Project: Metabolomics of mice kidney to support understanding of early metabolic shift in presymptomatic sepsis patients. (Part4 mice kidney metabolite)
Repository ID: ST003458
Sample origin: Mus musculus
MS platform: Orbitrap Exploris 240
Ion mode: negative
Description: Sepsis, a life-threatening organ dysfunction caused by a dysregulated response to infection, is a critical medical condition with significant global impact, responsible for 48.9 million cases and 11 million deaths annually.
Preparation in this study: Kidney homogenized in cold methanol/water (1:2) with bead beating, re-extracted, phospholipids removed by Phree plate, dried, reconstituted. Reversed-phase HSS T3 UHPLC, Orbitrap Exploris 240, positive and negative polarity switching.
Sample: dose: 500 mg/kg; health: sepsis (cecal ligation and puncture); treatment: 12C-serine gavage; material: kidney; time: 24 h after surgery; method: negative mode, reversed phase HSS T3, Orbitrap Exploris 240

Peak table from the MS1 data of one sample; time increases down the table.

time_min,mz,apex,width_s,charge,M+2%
1.35,142.944,1.1e5,3,-,-
1.35,201.071,8.3e4,4,-,-
1.35,307.892,8.2e4,4,-,-
1.36,345.864,4.1e5,4,-,-
1.36,317.147,3.8e5,4,1,-
1.36,257.063,1.8e5,5,-,-
1.36,349.857,1.4e5,3,-,-
1.36,503.177,9.5e4,3,-,-
1.36,369.898,6.9e4,4,-,-
1.36,387.986,6.4e4,5,-,-
1.36,568.165,6.0e4,3,-,-
1.37,343.066,2.1e5,3,-,-
1.37,283.079,1.8e5,5,-,-
1.37,274.919,1.8e5,4,-,-
1.37,114.031,1.5e5,3,-,-
1.37,97.004,8.6e4,2,-,-
1.37,274.152,8.4e4,5,-,-
1.37,154.982,7.2e4,2,-,-
1.37,80.965,7.0e4,2,-,-
1.37,276.916,5.2e4,4,-,-
1.38,271.105,1.2e5,3,-,-
1.38,202.084,1.1e5,3,-,-
1.38,179.928,9.6e4,3,-,-
1.38,217.902,7.6e4,4,-,-
1.38,189.957,6.9e4,3,-,-
1.38,288.131,5.7e4,3,-,-
1.38,166.029,5.5e4,3,-,-
1.38,249.079,4.9e4,2,-,-
1.40,152.120,2.5e5,3,-,-
1.40,145.062,2.0e5,6,-,-
1.40,313.953,1.9e5,3,-,-
1.40,273.121,1.5e5,3,-,-
1.40,105.019,1.4e5,3,-,-
1.40,215.905,1.2e5,4,-,-
1.40,339.838,8.5e4,5,-,-
1.41,206.103,2.9e5,3,-,-
1.41,146.082,2.1e5,3,-,-
1.41,246.110,1.9e5,3,-,-
1.41,186.983,9.8e4,3,-,-
1.41,244.992,6.6e4,3,-,-
1.41,126.881,6.1e4,5,-,-
1.41,170.871,5.3e4,5,-,-
1.42,263.002,4.0e5,3,-,-
1.42,261.073,3.4e5,3,1,-
1.42,184.986,3.1e5,3,-,-
1.42,166.975,1.2e5,3,-,-
1.42,183.848,9.4e4,4,-,-
1.42,130.999,8.3e4,3,-,-
1.42,215.067,8.0e4,3,-,-
1.43,197.808,4.0e5,4,-,-
1.43,195.811,3.1e5,4,-,-
1.43,199.805,1.8e5,4,-,-
1.43,257.819,1.7e5,6,-,-
1.43,255.822,1.7e5,6,-,-
1.43,161.850,1.2e5,5,-,-
1.43,221.843,1.1e5,4,-,-
1.43,170.833,1.0e5,6,-,-
1.43,347.911,7.1e4,3,-,-
1.43,168.836,6.5e4,6,-,-
1.43,213.889,6.5e4,3,-,-
1.43,259.816,6.4e4,3,-,-
1.43,274.913,6.1e4,3,-,-
1.43,199.899,5.9e4,4,-,-
1.43,243.900,5.6e4,3,-,-
1.43,207.923,5.1e4,4,-,-
1.44,217.866,3.9e5,4,-,-
1.44,237.934,3.8e5,4,1,-
1.44,127.870,3.6e5,4,-,-
1.44,205.840,2.9e5,4,-,-
1.44,207.837,2.9e5,4,-,-
1.44,233.078,2.6e5,4,1,-
1.44,227.894,2.2e5,4,-,-
1.44,219.846,1.9e5,4,-,-
1.44,137.899,1.8e5,4,-,-
1.44,197.902,1.5e5,4,-,-
1.44,163.847,1.1e5,4,-,-
1.44,209.834,1.1e5,5,-,-
1.44,343.995,8.6e4,26,-,-
1.44,111.020,8.0e4,4,-,-
1.44,219.863,7.7e4,5,-,-
1.44,187.874,7.4e4,10,-,-
1.44,129.867,6.3e4,4,-,-
1.44,147.030,5.5e4,4,-,-
1.44,172.830,5.1e4,5,-,-
1.44,256.955,5.0e4,5,-,-
1.45,302.147,1.8e5,3,1,-
1.45,287.052,1.6e5,3,-,-
1.45,185.057,9.2e4,4,-,-
1.45,144.923,7.4e4,4,-,-
1.45,285.938,6.1e4,6,-,-
1.45,119.908,5.5e4,5,-,-
1.47,87.009,3.6e5,2,1,-
1.47,179.056,2.1e5,3,-,-
1.47,246.110,1.5e5,3,-,-
1.48,103.004,3.9e5,2,-,-
1.48,220.083,3.5e5,3,-,-
1.48,374.042,3.2e5,3,-,-
1.48,259.986,3.2e5,3,-,-
1.48,160.062,3.1e5,3,1,-
1.48,380.167,2.9e5,3,-,-
1.48,417.917,2.9e5,3,1,-
1.48,283.078,2.6e5,3,1,-
1.48,284.047,2.6e5,3,-,-
1.48,388.058,2.5e5,3,-,-
1.48,214.989,2.5e5,3,-,-
1.48,119.035,2.2e5,3,-,-
1.48,266.088,1.6e5,3,-,-
1.48,203.067,1.4e5,3,-,-
1.48,308.971,1.3e5,6,-,-
1.48,267.994,1.2e5,3,-,-
1.48,101.024,1.1e5,4,-,-
1.48,274.105,1.1e5,2,-,-
1.48,249.958,1.1e5,3,-,-
1.48,75.009,9.7e4,6,-,-
1.48,384.073,8.9e4,3,-,-
1.48,406.112,8.9e4,3,-,-
1.48,300.990,8.9e4,3,-,-
1.48,442.029,8.8e4,3,-,-
1.48,204.960,7.9e4,3,-,-
1.48,396.024,7.7e4,3,-,-
1.48,352.997,6.5e4,3,-,-
1.48,331.045,6.3e4,3,-,-
1.48,258.979,5.6e4,3,-,-
1.48,371.911,5.3e4,3,-,-
1.49,260.089,1.0e5,3,-,-
1.49,317.020,7.5e4,4,-,-
1.49,319.000,5.6e4,6,-,-
1.51,239.931,3.5e5,3,-,-
1.51,134.865,3.0e5,4,-,-
1.51,110.958,2.1e5,2,-,-
1.51,195.051,2.0e5,5,-,-
1.51,277.904,1.9e5,3,-,-
1.51,344.947,1.6e5,4,-,-
1.51,183.879,1.1e5,3,-,-
1.51,309.887,1.1e5,3,-,-
1.51,187.019,1.1e5,3,-,-
1.51,271.915,1.0e5,3,-,-
1.51,131.035,9.2e4,3,-,-
1.51,346.944,9.1e4,4,-,-
1.51,263.038,9.0e4,3,-,-
1.51,283.939,8.6e4,3,-,-
1.51,219.009,7.8e4,3,-,-
1.51,260.940,6.9e4,3,-,-
1.52,155.874,3.5e5,4,-,-
1.52,162.839,2.8e5,4,-,-
1.52,160.842,2.7e5,4,-,-
1.52,157.872,2.4e5,4,-,-
1.52,197.808,2.2e5,5,-,-
1.52,183.848,1.0e5,6,-,-
1.52,354.976,7.0e4,4,-,-
1.52,159.869,6.5e4,4,-,-
1.52,126.881,6.3e4,4,-,-
1.52,380.924,5.3e4,3,-,-
1.52,185.845,5.0e4,6,-,-
1.53,127.870,3.5e5,4,-,-
1.53,207.837,3.0e5,4,-,-
1.53,205.840,2.9e5,4,-,-
1.53,137.899,2.1e5,4,-,-
1.53,195.811,2.0e5,5,-,-
1.53,287.926,2.0e5,3,-,-
1.53,197.902,1.8e5,3,-,-
1.53,219.845,1.6e5,5,-,-
1.53,166.995,1.4e5,3,-,-
1.53,221.842,1.2e5,5,-,-
1.53,163.847,1.1e5,4,-,-
1.53,229.874,1.1e5,3,-,-
1.53,199.805,1.1e5,5,-,-
1.53,134.988,8.5e4,7,-,-
1.53,199.899,8.0e4,3,-,-
1.53,180.973,8.0e4,14,-,-
1.53,123.902,6.7e4,5,-,-
1.53,153.913,6.0e4,5,-,-
1.53,238.875,5.9e4,5,-,-
1.53,239.903,5.8e4,5,-,-
1.55,116.929,3.4e5,28,-,-
1.55,271.105,2.6e5,3,-,-
1.55,144.923,2.3e5,3,-,-
1.55,173.926,1.9e5,3,-,-
1.55,101.941,1.6e5,3,-,-
1.55,85.947,1.5e5,3,-,-
1.55,163.941,1.3e5,12,-,-
1.55,170.941,1.3e5,55,-,-
1.55,302.055,1.3e5,3,-,-
1.55,347.072,1.2e5,2,-,-
1.55,115.921,1.2e5,3,-,-
1.55,143.936,9.3e4,5,-,-
1.55,233.078,8.4e4,3,-,-
1.55,99.926,7.7e4,3,-,-
1.55,158.939,7.1e4,3,-,-
1.55,248.904,5.8e4,3,-,-
1.55,130.937,5.8e4,3,-,-
1.55,163.897,5.6e4,4,-,-
1.56,216.099,3.8e5,3,-,-
1.56,243.028,2.4e5,2,-,-
1.56,261.073,1.9e5,2,-,-
1.56,96.970,1.9e5,12,-,-
1.56,243.062,1.8e5,2,-,-
1.56,336.091,1.7e5,3,-,-
1.56,221.060,1.5e5,2,-,-
1.56,203.067,1.5e5,3,-,-
1.56,253.050,1.5e5,4,-,-
1.56,260.089,1.4e5,4,-,-
1.56,132.012,1.3e5,2,-,-
1.56,157.931,1.3e5,3,-,-
1.56,159.078,1.3e5,3,-,-
1.56,303.131,1.2e5,2,-,-
1.56,222.098,1.2e5,3,-,-
1.56,290.099,1.1e5,2,-,-
1.56,277.976,1.0e5,3,-,-
1.56,185.057,9.9e4,3,-,-
1.56,258.075,9.5e4,3,-,-
1.56,274.985,8.9e4,3,-,-
1.56,425.091,8.6e4,3,-,-
1.56,219.099,8.1e4,3,-,-
1.56,229.987,7.5e4,4,-,-
1.56,590.194,7.4e4,3,-,-
1.56,128.035,7.3e4,3,-,-
1.56,154.947,7.3e4,22,-,-
1.56,300.120,6.6e4,2,-,-
1.56,240.018,6.4e4,2,-,-
1.56,287.136,6.4e4,3,-,-
1.56,337.039,6.4e4,3,-,-
1.56,357.104,5.1e4,3,-,-
1.57,191.020,2.7e5,5,-,-
1.57,103.004,2.6e5,3,-,-
1.57,102.949,2.4e5,3,-,-
1.57,162.982,2.4e5,19,-,-
1.57,254.015,2.2e5,3,-,-
1.57,129.019,2.2e5,3,-,-
1.57,111.009,1.7e5,3,-,-
1.57,142.999,1.5e5,3,-,-
1.57,355.009,1.5e5,3,-,-
1.57,225.985,1.4e5,3,-,-
1.57,113.989,8.6e4,4,-,-
1.57,345.214,7.3e4,3,-,-
1.57,85.030,7.1e4,4,-,-
1.57,193.035,5.5e4,3,-,-
1.58,315.885,3.6e5,3,-,-
1.58,317.881,2.1e5,3,-,-
1.58,223.039,1.2e5,2,-,-
1.58,279.908,9.0e4,3,-,-
1.58,325.913,8.1e4,3,-,-
1.58,289.937,7.6e4,5,-,-
1.58,253.131,7.1e4,3,-,-
1.58,271.895,5.5e4,5,-,-
1.59,339.838,6.9e4,7,-,-
1.59,358.045,5.1e4,3,-,-
1.60,331.948,3.0e5,3,-,-
1.60,71.014,1.5e5,5,-,-
1.60,215.937,1.2e5,5,-,-
1.60,227.937,9.5e4,5,-,-
1.60,222.911,8.1e4,3,-,-
1.60,232.939,8.0e4,3,-,-
1.60,319.947,7.8e4,2,-,-
1.60,320.955,5.5e4,2,-,-
1.60,183.947,5.2e4,2,-,-
1.61,221.902,3.0e5,4,-,-
1.61,257.879,1.9e5,4,-,-
1.61,259.876,1.2e5,4,-,-
1.61,228.081,1.1e5,3,-,-
1.61,177.913,1.0e5,4,-,-
1.61,223.901,9.8e4,15,1,-
1.61,159.011,8.4e4,3,-,-
1.61,390.870,6.5e4,3,1,-
1.61,119.035,5.1e4,3,-,-
1.62,125.018,2.1e5,3,-,-
1.64,275.089,4.0e5,3,1,-
1.64,331.916,1.7e5,3,-,-
1.64,333.913,1.2e5,3,-,-
1.64,341.944,5.5e4,3,-,-
1.64,171.947,4.9e4,14,-,-
1.65,255.822,1.3e5,12,-,-
1.65,257.914,6.0e4,12,-,-
1.67,219.845,2.0e5,11,-,-
1.67,257.819,1.5e5,12,-,-
1.67,287.926,1.4e5,4,-,-
1.67,195.811,1.4e5,12,-,-
1.67,221.842,1.4e5,11,-,-
1.67,199.805,9.3e4,12,-,-
1.67,289.923,8.0e4,4,-,-
1.67,251.949,5.3e4,4,-,-
1.68,317.937,1.4e5,3,-,-
1.68,196.029,1.2e5,3,-,-
1.68,319.934,9.0e4,4,-,-
1.70,163.847,2.2e5,11,-,-
1.70,123.878,7.7e4,11,-,-
1.70,228.846,6.9e4,11,-,-
1.70,165.844,6.3e4,11,-,-
1.70,285.853,5.0e4,10,-,-
1.71,161.850,2.1e5,11,-,-
1.71,197.808,1.8e5,11,-,-
1.71,209.834,1.7e5,11,-,-
1.71,238.875,1.1e5,10,-,-
1.71,102.934,6.2e4,16,-,-
1.71,119.908,5.9e4,6,-,-
1.72,116.929,2.2e5,7,-,-
1.72,187.874,1.4e5,10,-,-
1.72,219.863,1.4e5,10,-,-
1.72,270.911,1.2e5,4,-,-
1.72,189.871,8.7e4,11,-,-
1.72,146.046,8.3e4,4,-,-
1.72,272.908,7.4e4,4,-,-
1.73,197.902,3.5e5,11,-,-
1.73,199.899,1.2e5,11,-,-
1.73,153.913,1.0e5,11,-,-
1.73,293.885,7.9e4,10,-,-
1.73,265.890,7.1e4,10,-,-
1.73,303.913,6.8e4,9,-,-
1.73,275.919,6.0e4,10,-,-
1.73,230.843,5.3e4,11,-,-
1.73,280.939,4.9e4,3,-,-
1.75,143.884,5.2e4,10,-,-
1.76,102.949,2.3e5,6,-,-
1.76,129.867,1.1e5,11,-,-
1.76,133.907,8.2e4,11,-,-
1.76,180.973,7.8e4,27,-,-
1.77,132.868,3.3e5,6,-,-
1.77,134.865,2.6e5,6,-,-
1.77,201.136,2.6e5,3,-,-
1.77,229.874,1.6e5,11,-,-
1.77,157.872,1.4e5,6,-,-
1.77,136.863,9.8e4,6,-,-
1.77,167.979,9.1e4,4,-,-
1.77,180.900,9.0e4,11,-,-
1.77,511.793,7.9e4,11,1,-
1.77,465.787,7.8e4,11,1,-
1.77,336.859,7.3e4,28,-,-
1.77,196.941,4.9e4,28,-,-
1.78,155.874,1.8e5,6,-,-
1.78,213.873,7.7e4,10,-,-
1.79,230.115,2.7e5,3,1,-
1.79,248.904,7.0e4,11,-,-
1.79,283.856,5.7e4,10,-,-
1.79,352.853,5.1e4,11,-,-
1.80,175.025,2.0e5,3,-,-
1.81,342.087,1.0e5,3,-,-
1.83,251.115,7.9e4,3,-,-
1.83,168.963,7.5e4,3,-,-
1.83,157.931,5.9e4,10,-,-
1.84,419.933,4.1e5,3,1,6
1.84,446.061,3.9e5,3,1,-
1.84,270.010,3.7e5,3,-,-
1.84,250.965,2.5e5,3,-,-
1.84,102.949,2.4e5,4,-,-
1.84,330.072,2.3e5,3,-,-
1.84,251.973,2.2e5,3,-,-
1.84,349.119,1.6e5,3,-,-
1.84,517.134,1.5e5,3,-,-
1.84,373.927,1.3e5,3,1,-
1.84,286.062,1.3e5,3,-,-
1.84,653.939,1.3e5,3,1,-
1.84,278.049,1.3e5,3,-,-
1.84,242.934,1.1e5,5,-,-
1.84,491.007,1.0e5,3,-,-
1.84,241.945,1.0e5,3,-,-
1.84,324.036,9.8e4,3,-,-
1.84,103.920,9.7e4,3,-,-
1.84,303.005,9.6e4,3,-,-
1.84,242.015,9.4e4,3,-,-
1.84,345.045,8.9e4,3,-,-
1.84,198.994,8.9e4,3,-,-
1.84,307.000,8.7e4,3,-,-
1.84,208.972,8.4e4,3,-,-
1.84,252.962,8.2e4,3,-,-
1.84,258.999,7.7e4,3,-,-
1.84,335.076,7.1e4,3,-,-
1.84,229.937,7.0e4,9,-,-
1.84,349.058,7.0e4,3,-,-
1.84,253.971,6.5e4,3,-,-
1.84,436.032,6.4e4,3,-,-
1.84,89.941,6.1e4,3,-,-
1.84,243.942,6.1e4,3,-,-
1.84,232.041,5.8e4,3,-,-
1.84,87.925,5.7e4,4,-,-
1.84,116.072,5.6e4,3,-,-
1.84,185.947,5.5e4,5,-,-
1.84,205.968,5.3e4,3,-,-
1.84,284.992,5.2e4,3,-,-
1.84,215.996,5.0e4,3,-,-
1.85,276.139,1.8e5,3,-,-
1.85,240.937,1.7e5,5,-,-
1.85,143.935,1.0e5,25,-,-
1.85,188.941,1.0e5,10,1,-
1.85,318.953,9.7e4,5,-,-
1.85,582.866,9.5e4,4,-,-
1.85,273.972,7.4e4,3,-,-
1.85,276.913,6.4e4,4,-,-
1.85,143.952,5.6e4,11,-,-
1.85,349.867,5.0e4,15,-,-
1.86,328.982,2.2e5,5,-,-
1.86,374.987,8.6e4,4,-,-
1.86,213.918,6.9e4,6,-,-
1.86,158.908,6.6e4,12,-,-
1.86,299.919,5.3e4,10,-,-
1.88,356.098,2.2e5,3,1,-
1.88,323.029,8.2e4,3,-,-
1.88,465.787,7.5e4,14,-,-
1.89,129.936,2.3e5,3,-,-
1.89,123.902,1.2e5,26,-,-
1.89,179.936,1.1e5,14,-,-
